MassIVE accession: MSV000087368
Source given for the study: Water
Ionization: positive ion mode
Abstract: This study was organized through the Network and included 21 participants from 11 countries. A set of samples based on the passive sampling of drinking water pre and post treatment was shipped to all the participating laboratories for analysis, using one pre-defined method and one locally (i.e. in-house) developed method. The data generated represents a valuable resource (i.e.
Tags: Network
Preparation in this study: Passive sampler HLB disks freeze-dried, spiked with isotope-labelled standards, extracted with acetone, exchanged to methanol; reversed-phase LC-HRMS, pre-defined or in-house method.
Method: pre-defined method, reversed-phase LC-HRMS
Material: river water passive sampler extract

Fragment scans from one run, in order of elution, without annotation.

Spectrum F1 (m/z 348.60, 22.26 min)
57.0693 266
164.9171 315
164.9225 338
192.0990 263
210.0986 300
210.1088 999
326.9587 242
326.9663 272
327.0679 381
327.0755 629
327.0806 397
328.0791 225
338.3339 215
338.3442 285

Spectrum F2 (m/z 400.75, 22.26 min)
89.0570 378
164.9135 468
164.9171 999
164.9225 788
180.8929 524
283.2564 702
283.2635 994
301.1389 336
311.2888 886
311.2963 931
327.0729 372
393.2938 545
393.2993 356
399.1759 470

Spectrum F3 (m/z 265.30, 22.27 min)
57.0683 118
88.0741 95
102.0898 66
256.2633 999
257.2666 132

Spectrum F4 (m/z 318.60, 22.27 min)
57.0693 62
60.0784 121
60.0806 96
161.0943 93
161.0978 78
311.2939 59
312.3226 62
312.3474 198
312.3574 836
312.3623 999
313.3506 60
313.3605 168
313.3655 222
313.3804 68

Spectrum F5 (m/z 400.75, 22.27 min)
89.0570 564
109.0996 336
133.0836 357
164.9172 478
164.9208 594
283.2589 766
283.2660 797
311.2890 676
311.2939 999
311.3063 402
327.0781 291
393.2939 308
393.2995 501
399.1788 356

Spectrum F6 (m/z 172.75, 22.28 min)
55.0534 604
57.0672 144
62.9263 102
65.0373 102
67.0531 999
77.0370 153
79.0509 191
79.0534 224
81.0682 186
91.0526 222
93.0689 143
95.0840 101
105.0672 102
109.0981 238

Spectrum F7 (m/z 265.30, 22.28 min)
57.0693 121
88.0741 118
102.0898 76
116.1045 34
256.2633 999
257.2666 151

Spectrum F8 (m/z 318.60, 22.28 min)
57.0661 63
57.0693 96
60.0784 102
60.0806 83
89.0583 67
135.0422 71
161.0943 108
311.2964 36
312.3549 608
312.3599 999
313.3605 228
313.3655 244
313.3754 95
313.3804 55

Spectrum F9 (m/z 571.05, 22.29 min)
89.0583 999
133.0836 838
164.9208 529
177.1104 410
184.8873 267
327.2000 498
515.2440 271
517.3748 384
531.2350 400
531.3871 778
532.3972 338
547.2306 320
547.3455 549
547.3586 518

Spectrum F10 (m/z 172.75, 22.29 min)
55.0534 708
57.0693 157
62.9274 157
67.0530 999
69.0681 113
77.0369 198
79.0521 360
81.0668 210
91.0525 339
93.0661 136
93.0688 148
95.0839 147
107.0825 111
109.0981 365

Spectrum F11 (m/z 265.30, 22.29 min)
57.0682 128
71.0834 32
74.0586 41
88.0727 111
88.0753 109
102.0897 74
116.1044 34
256.2631 999
257.2664 160

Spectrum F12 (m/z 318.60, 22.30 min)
57.0682 88
57.0703 46
60.0784 87
60.0806 92
135.0421 55
135.0453 65
161.0906 84
161.0941 108
311.2590 45
312.3274 60
312.3596 999
313.3628 195
313.3702 197
313.3777 57

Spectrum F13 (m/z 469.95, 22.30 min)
133.0851 170
164.9152 332
180.8928 203
184.8910 237
441.2928 168
443.1851 240
443.2176 199
443.3358 999
444.3384 392
444.3502 212
453.2990 174
459.1820 324
459.3054 231
459.3234 179

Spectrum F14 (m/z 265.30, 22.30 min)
55.0523 34
57.0682 133
74.0574 38
88.0740 116
102.0897 82
116.1044 31
256.2631 999
257.2664 132
257.2776 31

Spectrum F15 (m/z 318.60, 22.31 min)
57.0682 75
60.0795 80
89.0596 48
135.0388 53
135.0421 46
135.0453 54
161.0941 101
312.3348 65
312.3596 999
312.3670 689
313.3628 200
313.3677 220
313.3727 123
313.3802 45

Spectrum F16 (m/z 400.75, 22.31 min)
73.0473 245
164.9152 498
164.9206 718
184.8891 259
283.2610 820
311.2862 478
311.2937 999
312.3000 374
327.0677 293
327.0779 246
378.3246 234
378.3328 345
393.2908 241
393.2964 241

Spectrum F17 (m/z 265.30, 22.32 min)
55.0524 32
57.0683 114
57.0725 34
71.0823 34
74.0575 33
74.0599 37
88.0728 107
102.0884 72
102.0912 78
256.2633 999
257.2665 151

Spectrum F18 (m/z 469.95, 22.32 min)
89.0570 173
133.0868 207
164.9189 464
180.8949 338
184.8873 222
283.1691 166
439.2900 167
443.2001 348
443.3331 999
444.3357 243
457.3252 230
459.1733 382
459.3026 215
460.1786 161

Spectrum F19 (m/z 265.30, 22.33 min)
57.0693 160
71.0847 39
74.0575 40
88.0741 120
102.0898 72
116.1060 36
256.2633 999
257.2643 130
257.2688 125

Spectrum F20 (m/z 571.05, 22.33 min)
89.0570 894
133.0836 999
164.9189 485
177.1085 715
327.2025 568
371.2237 370
415.2600 237
515.2535 314
531.2382 380
531.3676 258
531.3806 489
532.3939 297
547.2338 312
547.3586 378

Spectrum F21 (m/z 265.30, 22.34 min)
55.0524 35
57.0693 175
71.0835 36
74.0587 46
88.0741 125
102.0884 82
116.1061 34
256.2634 999
257.2644 153

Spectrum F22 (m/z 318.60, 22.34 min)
57.0693 60
60.0795 116
89.0583 62
135.0406 57
135.0438 47
161.0872 45
161.0943 96
311.1652 42
311.2915 52
312.3277 62
312.3351 69
312.3401 51
312.3624 999
313.3655 255

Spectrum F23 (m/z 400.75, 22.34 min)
89.0557 263
164.9154 444
164.9190 553
164.9226 495
180.8911 348
283.2589 999
283.2661 545
311.2865 507
311.2940 707
311.3039 290
312.3029 272
327.0833 267
393.2968 360
399.1789 335

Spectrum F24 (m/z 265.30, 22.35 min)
57.0693 142
69.0682 32
71.0859 40
74.0599 35
88.0741 133
102.0898 104
256.2634 999
257.2666 161

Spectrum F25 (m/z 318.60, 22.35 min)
57.0672 64
60.0795 110
60.0817 90
89.0583 79
135.0406 60
161.0943 101
311.1652 50
312.3227 67
312.3277 70
312.3351 66
312.3574 957
312.3624 999
313.3655 222
313.3730 194

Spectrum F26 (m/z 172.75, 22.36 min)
55.0524 750
57.0682 178
62.9274 220
67.0531 999
77.0370 260
79.0534 341
81.0669 266
81.0694 211
91.0525 359
93.0661 166
93.0689 162
107.0826 155
109.0966 217
109.0996 267

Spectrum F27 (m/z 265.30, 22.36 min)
57.0693 146
71.0835 31
74.0587 39
88.0741 131
102.0898 91
116.1045 40
256.2633 999
257.2643 124

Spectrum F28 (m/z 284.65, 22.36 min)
55.0534 451
57.0672 632
67.0531 454
89.0570 836
121.0988 474
133.0835 487
164.9207 395
201.0458 999
250.9650 453
266.9984 518
279.0947 707
280.0970 471
280.1064 624
280.1182 621

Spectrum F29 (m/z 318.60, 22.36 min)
57.0682 71
60.0795 105
60.0817 46
81.0681 39
135.0421 53
161.0907 87
161.0960 90
161.0996 67
312.3275 46
312.3350 59
312.3598 999
313.3555 131
313.3654 226
314.3677 43

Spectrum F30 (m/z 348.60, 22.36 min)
57.0693 235
83.0839 246
107.0826 274
164.9171 293
164.9225 242
192.0970 326
203.0532 415
210.1088 999
326.9587 268
326.9638 260
326.9689 303
327.0755 520
327.0831 370
338.3417 246

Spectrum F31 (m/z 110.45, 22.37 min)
51.0200 196
51.0220 222
55.0534 659
58.0641 999
59.0718 238
62.9274 526
65.0372 401
67.0531 529
77.0370 467
79.0534 390
80.9721 293
91.0525 395
93.0431 251
93.0458 181

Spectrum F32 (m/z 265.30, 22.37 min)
55.0524 34
57.0682 169
71.0835 32
74.0575 37
74.0599 38
88.0741 107
102.0898 79
116.1030 42
256.2633 999
257.2665 156
257.2778 36

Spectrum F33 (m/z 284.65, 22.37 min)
55.0524 443
57.0682 745
69.0681 287
89.0556 877
95.0840 401
107.0826 286
109.1025 510
164.9171 529
201.0439 999
250.9694 461
267.0007 534
279.0971 452
280.1111 721
282.2155 307

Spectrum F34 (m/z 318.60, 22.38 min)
57.0682 93
60.0795 102
135.0421 71
161.0960 141
215.0249 45
311.2963 43
312.3226 63
312.3375 121
312.3647 999
313.3580 209
313.3629 160
313.3679 215
313.3778 77
314.3677 59

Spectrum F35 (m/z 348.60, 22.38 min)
57.0693 270
95.0826 251
98.9834 351
164.9171 429
192.0932 275
203.0512 241
210.1088 999
211.1132 255
324.3267 246
326.9613 297
327.0730 727
327.0857 381
328.0740 243
338.3365 366

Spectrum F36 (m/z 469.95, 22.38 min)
89.0583 337
133.0835 305
164.9225 512
180.8948 410
184.8834 262
283.1714 232
443.2031 361
443.3331 999
444.3387 393
448.3454 226
457.3131 261
457.3431 221
459.1763 548
459.2966 261

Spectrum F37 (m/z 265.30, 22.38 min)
57.0683 139
74.0587 39
88.0741 109
88.0781 47
102.0884 93
102.0913 63
116.1061 34
256.2634 999
257.2667 155

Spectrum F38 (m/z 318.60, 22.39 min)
57.0672 74
57.0693 54
60.0795 87
135.0406 73
161.0890 52
161.0925 110
161.0979 97
311.2915 64
312.3451 159
312.3600 999
313.3606 217
313.3656 205
313.3706 167
313.3780 62

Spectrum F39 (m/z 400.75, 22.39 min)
89.0610 285
164.9172 587
180.8912 321
283.2614 999
283.2685 494
283.2732 394
311.2965 805
312.2979 290
312.3029 395
327.0782 249
327.0833 326
393.2940 287
399.1790 500
399.1930 263

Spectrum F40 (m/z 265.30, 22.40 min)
55.0524 38
57.0683 155
71.0835 37
74.0575 33
88.0741 104
102.0898 78
116.1031 33
256.2634 999
257.2644 133
257.2712 100

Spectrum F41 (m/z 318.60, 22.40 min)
57.0683 58
60.0784 84
89.0583 67
98.9792 49
98.9834 53
135.0406 79
161.0943 102
311.2891 65
312.3252 47
312.3376 72
312.3624 999
313.3606 165
313.3656 188
313.3706 140

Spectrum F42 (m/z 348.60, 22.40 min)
57.0683 252
98.9820 388
109.0996 236
164.9208 387
192.0952 245
203.0493 335
203.0533 249
210.1069 999
210.1130 649
326.9691 286
327.0757 421
327.0808 423
328.0793 230
338.3445 262

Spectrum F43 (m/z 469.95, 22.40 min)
89.0544 221
133.0820 297
164.9226 440
180.8893 184
184.8855 230
283.1787 221
439.2961 154
443.2003 305
443.3393 999
444.3389 409
455.3492 159
459.1735 429
459.3029 189

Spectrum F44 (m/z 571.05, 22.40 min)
89.0557 472
133.0836 999
164.9172 409
177.1086 604
327.1976 436
371.2212 443
415.2516 243
515.2665 265
531.2319 403
531.3873 400
532.3877 249
547.2341 521
547.3556 437
553.2767 288

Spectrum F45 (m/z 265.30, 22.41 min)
57.0693 148
69.0670 31
71.0823 38
71.0847 32
74.0575 42
88.0728 119
102.0898 73
116.1046 31
256.2634 999
257.2644 127
257.2689 142

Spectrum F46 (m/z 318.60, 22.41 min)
57.0693 81
60.0784 135
89.0570 66
95.0840 44
135.0438 71
161.0907 100
227.1766 47
232.0714 43
311.1652 53
311.2964 75
312.3351 72
312.3575 999
313.3680 209
314.3753 44

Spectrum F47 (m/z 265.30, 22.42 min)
57.0683 145
71.0847 35
74.0575 38
74.0599 35
88.0741 119
102.0856 52
102.0884 76
102.0913 56
102.0941 31
116.1030 36
256.2611 999
257.2644 156
257.2689 128

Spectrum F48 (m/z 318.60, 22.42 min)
57.0683 88
60.0784 117
60.0817 74
89.0583 68
98.9820 74
135.0406 116
161.0943 114
312.3376 158
312.3599 999
312.3723 330
313.3556 146
313.3606 195
313.3656 238
313.3755 95

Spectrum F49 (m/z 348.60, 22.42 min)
57.0693 313
81.0669 191
121.0989 190
123.1171 187
164.9172 283
164.9226 230
192.0971 209
210.1069 999
326.9614 241
326.9665 226
327.0706 267
327.0782 458
327.0858 244
338.3393 214

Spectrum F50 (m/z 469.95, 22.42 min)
133.0820 334
164.9172 401
180.8930 217
184.8873 225
443.2032 228
443.2092 223
443.3304 965
443.3363 999
443.3451 330
444.3329 281
444.3448 246
459.1704 302
459.1765 405
459.1945 237

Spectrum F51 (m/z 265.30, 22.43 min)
57.0683 149
69.0682 31
71.0847 50
88.0741 105
102.0884 69
116.1031 31
256.2612 999
257.2644 126
257.2689 132

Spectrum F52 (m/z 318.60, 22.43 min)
57.0672 62
60.0784 62
60.0806 95
135.0390 64
135.0422 75
161.0943 107
161.0979 98
227.1767 70
311.3015 57
312.3228 53
312.3302 50
312.3600 999
313.3656 192
313.3730 132

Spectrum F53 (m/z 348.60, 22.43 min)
57.0704 262
164.9154 267
192.0972 273
203.0514 254
210.1008 397
210.1110 999
210.1151 575
210.1191 379
326.9615 260
326.9691 273
327.0681 303
327.0782 517
327.0884 243
338.3419 278

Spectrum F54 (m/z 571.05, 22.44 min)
89.0583 494
133.0836 999
164.9208 240
177.1067 539
327.1976 549
371.2266 438
371.2401 284
415.2516 405
515.2570 213
531.2319 329
531.2676 266
531.3873 322
547.2308 304
547.3654 238

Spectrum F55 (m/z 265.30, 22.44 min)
55.0524 38
57.0683 166
69.0682 30
71.0847 49
74.0587 43
88.0741 143
102.0898 88
256.2634 999
257.2622 110
257.2667 123
257.2712 120

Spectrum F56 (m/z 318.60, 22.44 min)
60.0774 64
60.0795 122
89.0570 64
135.0422 84
161.0943 149
227.1767 69
232.0757 82
312.3252 97
312.3376 90
312.3476 204
312.3600 999
313.3606 205
313.3681 164
313.3730 118

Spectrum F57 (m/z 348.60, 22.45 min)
57.0672 277
95.0827 229
98.9834 246
109.1011 228
164.9190 232
192.0952 264
210.1049 983
210.1089 999
210.1171 293
326.9640 280
327.0732 589
327.0859 352
338.3316 259
338.3367 342

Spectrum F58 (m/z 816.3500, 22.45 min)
133.0820 258
221.0821 312
283.2708 313
355.0670 183
429.0817 195
640.5857 172
661.4203 274
663.4797 207
707.4909 178
728.3395 999
729.3401 275
729.3552 257
744.3116 229
791.3745 199

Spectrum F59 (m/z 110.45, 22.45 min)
51.0220 191
55.0524 666
58.0631 999
59.0719 295
62.9274 586
65.0373 483
67.0520 679
69.0682 149
77.0370 430
79.0522 365
80.9709 310
80.9734 209
91.0526 512
93.0432 274

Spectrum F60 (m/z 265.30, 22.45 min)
55.0524 35
57.0683 175
57.0704 108
71.0847 40
74.0575 39
88.0741 131
102.0870 87
102.0913 65
116.1061 34
256.2612 999
257.2555 35
257.2622 137
257.2667 132

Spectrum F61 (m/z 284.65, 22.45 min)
55.0534 279
57.0662 316
57.0683 663
57.0704 295
89.0584 678
95.0841 318
164.9155 312
201.0440 591
250.9696 273
266.9963 325
279.0926 633
280.1090 998
280.1137 999
280.1208 429

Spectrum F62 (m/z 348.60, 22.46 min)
57.0683 295
81.0682 234
89.0584 312
98.9821 366
164.9173 332
164.9209 242
192.0972 267
210.1069 999
210.1171 272
326.9615 265
326.9666 259
327.0707 386
327.0758 484
338.3342 319

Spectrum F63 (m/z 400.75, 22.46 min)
89.0570 321
164.9118 402
164.9155 680
164.9209 564
180.8969 309
184.8874 298
283.2520 379
283.2591 999
283.2661 688
284.2688 316
311.2916 928
311.2990 666
393.3025 310
399.1847 367

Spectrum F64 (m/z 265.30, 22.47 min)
55.0524 35
57.0694 146
69.0694 35
71.0835 42
71.0859 31
74.0575 36
74.0599 34
88.0741 108
102.0884 83
116.1061 33
256.2635 999
257.2645 117
257.2690 119

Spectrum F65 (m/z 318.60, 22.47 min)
60.0785 124
60.0806 124
109.0982 73
135.0390 76
135.0439 96
161.0890 121
161.0961 163
227.1746 74
311.2966 70
312.3352 119
312.3600 999
312.3650 977
313.3557 119
313.3657 291

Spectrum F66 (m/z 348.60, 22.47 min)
57.0683 274
69.0694 272
109.0982 286
164.9191 242
203.0554 295
210.1069 999
210.1171 358
326.9590 243
326.9641 354
327.0707 419
327.0783 911
327.0910 252
338.3342 322
338.3420 284

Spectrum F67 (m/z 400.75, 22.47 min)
57.0672 383
164.9209 856
180.8931 432
184.8893 438
283.2661 909
311.2941 999
312.2906 313
327.0783 498
378.3333 582
385.2262 494
385.2896 338
393.3108 410
399.1762 556
399.2127 311

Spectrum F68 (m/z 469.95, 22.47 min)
89.0570 372
133.0836 436
164.9173 522
180.8912 285
283.1740 228
443.2064 333
443.2271 271
443.3394 999
444.2058 198
444.3419 317
447.2941 314
455.3103 206
459.1796 561
459.2969 240

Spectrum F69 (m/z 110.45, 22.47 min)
51.0210 214
55.0535 792
58.0642 999
59.0719 293
62.9275 612
65.0362 470
65.0385 430
67.0532 551
77.0358 499
79.0523 422
80.9722 377
81.0683 196
91.0527 600
93.0419 248

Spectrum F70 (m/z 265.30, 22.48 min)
55.0524 34
57.0683 147
71.0836 45
74.0588 57
88.0742 128
102.0899 91
116.1031 35
256.2636 999
257.2646 137
257.2714 105

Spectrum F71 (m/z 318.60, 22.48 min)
57.0704 60
60.0785 99
69.0682 45
89.0584 46
109.0997 60
135.0440 97
161.0945 128
227.1790 83
232.0780 58
311.1630 45
312.3279 59
312.3404 61
312.3627 999
313.3633 212

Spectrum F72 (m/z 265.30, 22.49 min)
55.0524 45
57.0683 145
69.0682 37
71.0847 50
74.0588 39
83.0853 33
88.0755 121
102.0899 87
116.1062 36
256.2636 999
257.2646 130

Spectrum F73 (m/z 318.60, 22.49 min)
57.0673 78
60.0785 76
60.0818 91
67.0520 60
135.0391 75
135.0423 107
161.0945 154
227.1768 102
232.0758 59
312.3230 61
312.3354 74
312.3453 193
312.3602 999
313.3658 287

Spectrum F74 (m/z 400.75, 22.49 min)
109.0968 235
164.9192 541
180.8951 271
184.8894 286
283.2616 999
301.1393 219
311.2893 643
312.3056 298
373.2121 287
378.3335 306
385.2898 238
393.2971 305
399.1709 259
399.1877 358

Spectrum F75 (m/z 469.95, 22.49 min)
164.9210 378
180.8913 158
184.8856 195
443.2036 274
443.3307 999
444.3274 212
444.3422 234
459.1769 288
459.3153 237
460.1882 137

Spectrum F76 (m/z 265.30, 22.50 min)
55.0524 34
57.0683 202
57.0715 55
71.0835 48
74.0575 38
88.0728 122
102.0898 91
256.2634 999
257.2644 131

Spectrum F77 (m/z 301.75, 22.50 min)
57.0693 196
69.0670 165
91.0499 234
107.0826 202
109.0967 190
109.0996 163
121.0974 190
135.0390 585
135.0422 450
161.0943 999
164.9190 314
164.9226 175
177.0544 213
212.2305 187

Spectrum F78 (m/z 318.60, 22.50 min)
57.0672 87
60.0774 101
60.0795 109
135.0422 94
161.0908 116
161.0943 140
312.3227 91
312.3451 163
312.3624 999
312.3773 128
313.3606 194
313.3656 188
313.3705 161
313.3755 94

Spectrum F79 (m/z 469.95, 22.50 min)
89.0570 258
133.0836 153
164.9190 327
180.8930 141
184.8873 193
200.8629 134
239.1453 211
443.2003 171
443.3304 999
444.3359 304
459.1735 267
459.3058 194
460.1878 152
460.3083 135

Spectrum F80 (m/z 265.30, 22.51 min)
55.0513 35
55.0534 42
57.0683 155
69.0682 36
71.0835 46
74.0575 54
88.0741 134
102.0898 77
116.1031 32
116.1076 31
256.2634 999
257.2667 158

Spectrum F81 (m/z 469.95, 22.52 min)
89.0597 220
133.0804 256
164.9208 533
180.8930 185
184.8854 184
283.1739 214
326.8269 172
443.2003 335
443.3156 421
443.3363 999
444.3389 348
449.3003 157
459.1825 437
459.3028 183

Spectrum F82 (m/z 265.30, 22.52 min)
55.0524 35
57.0683 165
71.0823 39
74.0575 33
74.0599 33
88.0741 144
102.0870 76
102.0913 75
116.1031 36
116.1061 33
256.2634 999
257.2667 171
257.2712 103
257.2779 42

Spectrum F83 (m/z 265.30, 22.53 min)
55.0524 45
57.0683 149
69.0682 41
71.0835 38
74.0587 36
88.0741 117
102.0898 89
116.1046 39
256.2612 999
257.2667 162

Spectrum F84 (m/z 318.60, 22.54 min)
57.0683 124
60.0784 87
135.0406 106
161.0908 185
161.0943 156
161.0979 152
311.1578 91
311.1653 112
312.3426 152
312.3600 999
312.3699 525
313.3606 216
313.3681 165
313.3780 87

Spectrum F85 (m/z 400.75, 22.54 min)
57.0672 327
71.0847 369
89.0570 302
164.9172 919
283.2590 775
283.2637 822
311.2866 476
311.2940 999
312.2979 332
327.0782 405
327.2230 365
373.1983 445
393.3024 299
399.1761 380

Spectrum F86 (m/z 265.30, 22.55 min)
55.0524 34
57.0683 165
69.0670 30
71.0835 44
74.0588 46
88.0728 119
88.0755 91
102.0899 87
116.1031 31
256.2635 999
257.2623 117
257.2668 123

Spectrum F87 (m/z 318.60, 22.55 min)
57.0683 101
60.0785 96
60.0807 83
135.0407 128
135.0439 115
161.0962 258
311.1580 73
312.3328 122
312.3452 170
312.3576 975
312.3626 999
313.3583 188
313.3658 260
313.3782 75

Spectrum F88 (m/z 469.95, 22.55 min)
89.0571 553
133.0853 515
164.9173 560
180.8913 234
283.1741 276
443.2065 279
443.2272 253
443.3336 999
444.3362 355
444.3480 243
457.3376 261
459.1677 318
459.1797 375
459.3031 223

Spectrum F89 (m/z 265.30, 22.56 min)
55.0535 46
57.0683 143
69.0682 40
71.0824 39
74.0575 34
88.0728 112
102.0899 73
102.0941 36
256.2613 999
257.2646 167

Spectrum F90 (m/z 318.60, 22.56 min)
57.0672 89
57.0694 99
60.0774 91
60.0796 96
60.0817 69
135.0407 161
161.0962 265
311.1604 84
312.3304 89
312.3378 71
312.3601 999
313.3583 185
313.3658 232
313.3732 101

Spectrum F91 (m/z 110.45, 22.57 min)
51.0220 321
55.0534 999
58.0641 999
59.0708 251
59.0729 231
62.9274 678
65.0373 625
67.0531 628
77.0358 609
79.0522 471
80.9709 355
81.0694 167
91.0526 632
93.0418 267
